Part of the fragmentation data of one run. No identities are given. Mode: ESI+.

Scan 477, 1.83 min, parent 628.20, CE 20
89.06	14
145.13	7
159.14	8
223.07	44
224.07	7
297.09	18
299.07	10
355.08	55
356.08	22
357.07	11
371.11	100
372.11	33
373.10	17
429.10	17
445.13	19
446.13	11
447.12	7
628.20	9

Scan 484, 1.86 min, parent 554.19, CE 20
89.06	49
101.10	22
103.08	21
115.12	12
133.09	22
145.13	16
223.07	65
224.07	12
297.09	17
355.08	68
356.08	24
371.11	100
372.11	34
373.11	19
543.39	12
551.41	18
551.91	25
552.41	16

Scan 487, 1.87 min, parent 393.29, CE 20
376.27	100
377.27	25
378.27	3
393.29	2

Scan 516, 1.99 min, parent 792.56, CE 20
89.06	21
101.06	6
101.10	11
103.08	14
115.12	10
117.10	6
131.11	6
133.09	25
145.13	16
147.11	15
159.14	17
161.12	6
177.12	9
189.15	8
191.13	9
203.17	7
790.56	6
792.57	100

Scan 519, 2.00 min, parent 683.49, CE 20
87.08	9
89.06	55
101.10	22
103.08	32
115.12	17
117.10	9
129.10	9
133.09	43
145.13	23
147.11	31
159.14	21
177.12	16
189.16	9
191.13	15
205.15	9
664.47	13
681.48	11
683.49	100

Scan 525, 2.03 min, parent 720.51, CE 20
89.06	30
101.10	11
103.08	25
115.12	13
117.10	8
131.11	8
133.09	34
145.13	19
147.11	27
159.14	21
161.12	10
177.12	18
189.15	10
191.13	19
203.17	10
205.15	11
718.52	32
720.51	100

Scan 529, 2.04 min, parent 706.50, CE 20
89.06	65
101.06	12
101.10	26
103.08	45
115.12	16
117.10	13
133.09	65
145.13	30
147.11	45
159.14	28
161.12	16
177.12	24
191.13	27
203.17	11
205.15	15
704.51	93
704.84	12
706.50	100

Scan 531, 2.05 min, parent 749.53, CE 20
89.06	63
101.06	17
101.10	26
103.08	51
115.12	21
117.10	16
131.11	16
133.09	62
145.13	35
147.11	52
159.14	32
161.12	16
177.12	30
191.13	30
203.17	16
205.15	17
747.54	20
749.53	100

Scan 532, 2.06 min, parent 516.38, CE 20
89.06	100
101.06	13
101.10	24
103.08	72
115.12	11
117.10	15
133.09	48
145.13	19
147.11	39
159.14	15
161.12	14
177.12	11
499.36	30
506.86	15
507.85	12
514.37	15
514.39	12
516.38	85

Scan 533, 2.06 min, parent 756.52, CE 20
87.08	15
89.06	58
101.10	20
103.08	36
115.12	16
117.10	14
131.11	11
133.09	52
145.13	21
147.11	31
159.14	21
177.12	20
191.13	19
205.15	9
753.87	10
754.20	9
754.53	14
756.53	100

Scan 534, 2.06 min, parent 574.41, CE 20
87.08	11
89.06	100
101.06	17
101.10	31
103.08	59
115.12	16
117.10	16
133.09	75
145.13	29
147.11	48
159.14	21
161.12	14
177.12	23
191.13	16
564.90	15
565.90	14
572.41	22
574.42	89

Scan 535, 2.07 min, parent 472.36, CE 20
89.06	100
101.06	16
101.10	23
103.08	64
115.12	11
117.10	15
133.09	41
145.13	14
147.11	25
159.14	12
161.12	14
205.15	10
455.33	47
456.33	14
463.83	11
470.34	10
472.32	10
472.35	83

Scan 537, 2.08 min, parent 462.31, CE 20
69.07	4
89.06	14
97.11	3
101.10	4
103.08	8
125.10	10
133.09	8
147.11	4
171.11	21
189.12	9
239.17	4
257.18	63
258.19	10
427.28	100
428.28	27
429.28	4
445.29	25
446.29	7

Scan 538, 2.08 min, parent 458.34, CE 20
87.05	9
89.06	100
101.06	15
101.10	18
103.08	77
117.10	14
133.09	39
147.11	47
161.12	12
171.11	15
191.13	10
257.18	46
427.28	87
441.31	79
442.32	15
445.29	19
456.33	9
458.34	77

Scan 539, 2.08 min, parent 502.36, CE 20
87.05	12
89.06	100
101.06	13
101.10	16
103.08	57
133.09	58
145.13	10
147.11	35
161.12	11
177.12	12
191.13	13
485.34	44
486.34	10
491.86	10
492.85	13
500.36	14
500.38	11
502.37	91

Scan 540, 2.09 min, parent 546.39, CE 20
87.05	11
89.06	100
101.06	17
101.10	21
103.08	51
115.12	10
117.10	10
133.09	71
145.13	11
147.11	38
159.14	10
161.12	10
177.12	18
191.13	22
529.37	19
535.88	11
544.40	29
546.39	89

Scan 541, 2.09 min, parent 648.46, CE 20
87.08	11
89.06	92
101.06	13
101.10	20
103.08	51
115.12	14
117.10	12
133.09	81
145.13	26
147.11	56
159.14	20
161.12	16
177.12	29
191.13	28
205.15	12
646.46	90
646.80	13
648.46	100

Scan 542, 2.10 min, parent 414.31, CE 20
87.05	9
87.08	5
89.06	81
101.06	14
101.10	14
103.08	70
104.08	5
115.12	5
117.10	17
133.09	18
145.13	12
147.11	31
161.12	20
177.12	8
205.15	14
397.29	100
398.29	22
414.31	36

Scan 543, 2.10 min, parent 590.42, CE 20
87.05	11
89.06	100
101.06	15
101.10	19
103.08	50
115.12	11
117.10	10
133.09	74
145.13	19
147.11	48
159.14	12
161.12	12
177.12	23
191.13	25
205.15	10
573.40	11
588.42	44
590.42	99

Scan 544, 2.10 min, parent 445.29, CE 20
87.05	11
89.06	100
101.06	8
103.08	44
125.10	11
133.09	46
147.11	28
157.09	8
171.11	14
189.12	10
191.13	12
243.16	13
257.18	39
413.26	48
427.30	60
428.30	17
431.27	10
445.33	13

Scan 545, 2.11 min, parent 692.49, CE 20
89.06	78
101.06	13
101.10	25
103.08	52
115.12	13
117.10	12
133.09	83
145.13	24
147.11	60
159.14	19
161.12	17
177.12	30
191.13	28
205.15	15
690.00	14
690.49	100
690.82	18
692.49	100

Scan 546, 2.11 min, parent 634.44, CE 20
89.06	100
101.06	13
101.10	20
103.08	48
115.12	11
117.10	13
133.09	92
145.13	21
147.11	51
159.14	13
161.12	14
177.12	29
191.13	26
205.15	11
631.45	16
631.96	23
632.45	64
634.45	86

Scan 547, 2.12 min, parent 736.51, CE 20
87.08	12
89.06	65
101.06	17
101.10	19
103.08	37
133.09	62
145.13	23
147.11	42
159.14	15
161.12	14
177.12	20
191.13	23
205.15	15
733.53	18
734.03	17
734.19	12
734.52	100
736.52	87

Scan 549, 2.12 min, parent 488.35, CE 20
87.05	9
87.08	6
89.06	100
101.06	10
101.10	9
103.08	41
117.10	6
133.09	63
145.13	7
147.11	34
161.12	7
177.12	14
191.13	11
471.32	47
472.33	13
486.34	8
486.37	18
488.35	79

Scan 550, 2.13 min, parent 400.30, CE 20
87.05	6
87.08	5
89.06	91
101.06	14
101.10	5
103.08	67
117.10	7
133.09	34
147.11	36
161.12	13
191.13	11
205.15	10
249.18	6
325.23	5
381.29	5
383.27	100
384.28	18
400.30	22

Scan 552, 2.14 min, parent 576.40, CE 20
87.05	8
89.06	100
101.06	13
101.10	18
103.08	45
115.12	9
117.10	10
133.09	71
145.13	11
147.11	45
159.14	10
161.12	10
177.12	24
191.13	19
559.38	12
573.92	16
574.42	41
576.40	70

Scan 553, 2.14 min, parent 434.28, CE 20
89.06	12
97.11	3
103.08	6
125.10	8
133.09	6
143.08	4
171.11	12
189.12	7
211.14	4
229.15	100
230.15	13
257.18	14
258.19	4
399.25	58
400.25	13
401.25	2
417.26	9
418.26	3

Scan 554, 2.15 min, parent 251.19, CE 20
67.06	40
69.07	43
81.07	38
98.99	42
101.06	82
115.08	34
117.10	74
167.05	100

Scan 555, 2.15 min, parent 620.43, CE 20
89.06	100
101.06	15
101.10	14
103.08	46
115.12	12
117.10	13
133.09	81
145.13	14
147.11	39
159.14	11
161.12	14
177.12	26
191.13	19
205.15	11
617.44	13
617.95	20
618.44	69
620.43	68

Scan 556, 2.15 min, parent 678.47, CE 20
89.06	91
101.06	18
101.10	18
103.08	60
133.09	94
145.13	20
147.11	67
159.14	15
177.12	29
191.13	29
338.35	17
663.47	15
675.48	20
675.81	16
675.99	29
676.14	14
676.48	90
678.47	100

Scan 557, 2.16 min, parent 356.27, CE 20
87.05	6
89.06	73
90.07	4
93.07	4
97.11	5
101.06	15
101.10	6
103.08	85
115.08	5
117.09	15
133.09	5
147.11	52
161.12	22
205.15	11
223.16	4
338.35	12
339.24	100
340.25	17

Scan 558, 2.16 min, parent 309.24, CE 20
89.06	46
101.06	100
103.08	76
115.08	28
117.10	54
161.12	28
295.22	58

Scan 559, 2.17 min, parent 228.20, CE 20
67.06	50
69.07	25
81.07	50
83.09	32
95.09	100
97.11	43
109.11	55
111.08	9
119.09	12
123.12	10
147.12	9
151.15	11
175.15	21
193.17	12
211.17	13

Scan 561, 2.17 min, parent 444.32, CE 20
87.05	7
89.06	100
101.06	12
103.08	48
117.10	7
133.09	46
147.11	38
161.12	6
171.11	7
177.12	7
191.13	11
205.15	6
243.17	7
257.18	21
413.26	15
427.30	77
428.30	17
444.33	58

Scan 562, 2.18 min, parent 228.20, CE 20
67.06	40
69.07	15
81.07	55
83.09	46
93.07	12
95.09	100
96.09	9
97.11	21
107.09	12
109.11	58
111.08	10
119.09	8
123.12	12
175.15	26
193.17	12
211.18	9

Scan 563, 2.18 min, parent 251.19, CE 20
67.06	34
69.07	48
89.06	40
95.09	33
98.99	58
101.06	100
103.08	37
117.10	90
167.05	100

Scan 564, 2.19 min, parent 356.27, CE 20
89.06	74
101.06	18
101.10	4
103.08	87
104.08	6
109.07	4
115.08	5
117.10	11
147.11	52
161.12	25
205.15	16
219.16	5
223.16	4
281.20	6
338.35	5
339.25	100
340.25	21
356.27	4

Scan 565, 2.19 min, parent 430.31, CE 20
87.05	9
89.06	100
101.06	11
103.08	29
125.10	12
133.09	46
147.11	20
171.11	14
177.12	8
191.13	10
229.15	74
257.18	18
399.24	45
411.30	14
413.28	59
414.29	14
417.26	9
430.31	36

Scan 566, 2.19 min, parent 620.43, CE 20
87.05	9
89.06	100
101.06	14
101.10	13
103.08	46
117.10	11
133.09	81
145.13	15
147.11	43
161.12	12
177.12	27
191.13	18
235.16	8
603.40	8
617.44	12
617.94	15
618.44	59
620.43	81

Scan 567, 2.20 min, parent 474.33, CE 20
87.05	9
89.06	100
101.06	7
101.10	6
103.08	38
117.10	8
133.09	57
147.11	27
161.12	7
177.12	13
191.13	9
455.33	18
456.33	5
457.31	38
458.31	9
463.83	5
472.36	23
474.34	60

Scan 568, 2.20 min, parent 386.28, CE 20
87.05	4
89.06	100
90.07	4
101.06	11
103.08	30
117.10	8
133.09	43
147.11	22
177.12	11
191.13	8
205.15	4
235.16	5
293.20	4
311.21	4
367.28	8
369.26	80
370.26	12
386.28	13

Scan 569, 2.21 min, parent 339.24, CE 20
67.06	9
69.07	16
71.09	12
81.07	11
83.09	14
89.06	100
93.07	8
95.09	11
97.11	8
101.06	23
103.08	41
115.08	7
133.09	45
147.11	30
191.13	13
325.23	68
337.24	8
339.35	13

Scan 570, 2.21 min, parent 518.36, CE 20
87.05	10
89.06	100
101.06	13
101.10	9
103.08	42
117.10	8
133.09	74
134.10	7
147.11	36
161.12	10
177.12	14
191.13	10
205.15	8
499.36	20
501.34	23
503.42	7
516.38	49
518.36	72

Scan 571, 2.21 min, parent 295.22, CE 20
81.07	33
87.05	31
89.06	94
95.09	30
101.06	47
103.08	100
109.11	24
147.11	50
157.06	18
277.22	20
281.20	44

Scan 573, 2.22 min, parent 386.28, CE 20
87.05	7
89.06	100
101.06	11
103.08	39
117.10	6
133.09	62
134.10	4
147.11	41
161.12	7
177.12	12
191.13	14
205.15	4
235.16	5
311.22	4
367.28	6
369.26	92
370.26	14
386.28	15

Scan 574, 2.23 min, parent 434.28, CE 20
89.06	7
97.11	3
103.08	2
125.06	3
125.10	8
133.09	3
143.08	4
171.11	13
189.12	7
211.14	4
229.15	100
230.15	15
257.18	20
258.19	3
399.25	63
400.25	15
417.26	12
418.26	2

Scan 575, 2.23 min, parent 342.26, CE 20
87.05	9
89.06	100
90.07	6
101.06	12
103.08	60
115.08	4
117.10	4
133.09	53
147.11	40
161.12	8
191.13	18
205.15	7
209.14	4
249.18	6
267.19	5
325.23	84
326.23	14
327.23	5

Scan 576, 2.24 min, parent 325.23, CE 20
79.06	34
89.06	82
91.06	26
93.07	45
95.09	28
101.06	75
103.08	32
115.08	35
117.08	23
117.10	100
121.11	30
133.09	47
133.11	25
143.09	23
147.11	24
175.14	34
309.23	70
325.22	56

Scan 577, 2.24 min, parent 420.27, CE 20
69.07	9
89.06	9
101.06	4
111.05	5
125.10	9
129.06	7
133.09	5
171.11	15
189.12	9
215.13	32
229.15	15
257.18	100
258.18	14
275.19	7
385.23	52
386.23	12
403.24	18
404.24	3

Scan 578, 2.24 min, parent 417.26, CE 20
69.07	7
89.06	25
101.06	5
103.08	9
125.10	9
129.06	6
133.09	15
171.11	15
189.12	9
215.13	26
229.15	17
257.18	100
258.19	8
275.19	5
385.23	70
386.23	6
399.26	10
403.24	17

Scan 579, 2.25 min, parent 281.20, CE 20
67.06	38
69.07	19
81.07	42
87.05	22
89.06	85
95.09	52
101.06	91
103.08	32
109.11	38
113.06	100
115.08	17
123.12	24
249.16	19

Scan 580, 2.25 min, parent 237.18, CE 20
69.04	12
101.06	18
103.08	26
113.06	100
114.07	9

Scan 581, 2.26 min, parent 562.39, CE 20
87.05	9
89.06	100
101.06	15
101.10	7
103.04	10
103.08	45
117.06	8
133.09	77
147.11	35
161.12	7
177.12	27
191.13	18
205.15	7
543.38	10
545.36	14
559.89	9
560.41	58
562.39	79

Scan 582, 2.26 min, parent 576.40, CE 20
87.05	9
89.06	85
101.06	8
101.10	8
103.04	11
103.08	33
117.06	10
131.08	8
133.09	62
147.11	30
161.12	8
177.12	14
191.13	15
205.15	7
559.38	11
574.40	21
574.90	8
576.40	100

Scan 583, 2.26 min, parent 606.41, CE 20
87.05	11
89.06	100
101.06	17
101.10	10
103.04	10
103.08	42
117.10	10
133.09	90
145.13	11
147.11	41
177.12	25
191.13	19
587.41	11
589.39	10
603.42	10
603.92	14
604.43	65
606.41	74

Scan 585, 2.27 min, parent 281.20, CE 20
67.06	39
69.07	27
71.09	18
81.07	53
83.09	18
87.05	16
89.06	100
95.09	45
101.06	80
103.08	54
109.11	31
113.06	82
115.08	19
123.12	15
133.09	38
147.11	36
149.03	21
279.24	16

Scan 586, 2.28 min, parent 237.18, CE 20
101.06	21
103.08	41
113.06	100
117.10	12

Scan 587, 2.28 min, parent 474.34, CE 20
87.05	8
89.06	100
101.06	9
103.08	31
117.10	4
133.09	67
134.09	4
147.11	23
161.12	4
177.12	11
191.13	10
235.16	4
437.34	4
455.33	8
457.31	49
458.31	15
472.35	10
474.34	79

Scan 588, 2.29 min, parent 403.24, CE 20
69.07	7
89.06	25
103.08	17
115.04	7
125.10	7
147.11	8
171.11	18
189.12	9
201.12	23
215.13	8
229.15	26
243.16	8
257.18	100
275.19	7
371.21	24
384.27	21
385.23	7
389.22	10

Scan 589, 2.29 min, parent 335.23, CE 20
67.06	49
69.07	59
79.06	41
81.04	46
81.07	73
83.09	45
91.06	31
93.07	53
95.09	57
97.11	36
107.05	74
119.09	33
121.07	86
151.12	100
299.21	52
317.22	99
319.23	49
335.23	92

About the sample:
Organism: Homo sapiens
MS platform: Bruker Impact II QqTOF
Method: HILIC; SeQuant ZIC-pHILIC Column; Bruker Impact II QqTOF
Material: serum
Clinical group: compensated NAFLD-related cirrhosis
This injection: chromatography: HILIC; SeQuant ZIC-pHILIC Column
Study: Cirrhosis-related metabolomics study
Repository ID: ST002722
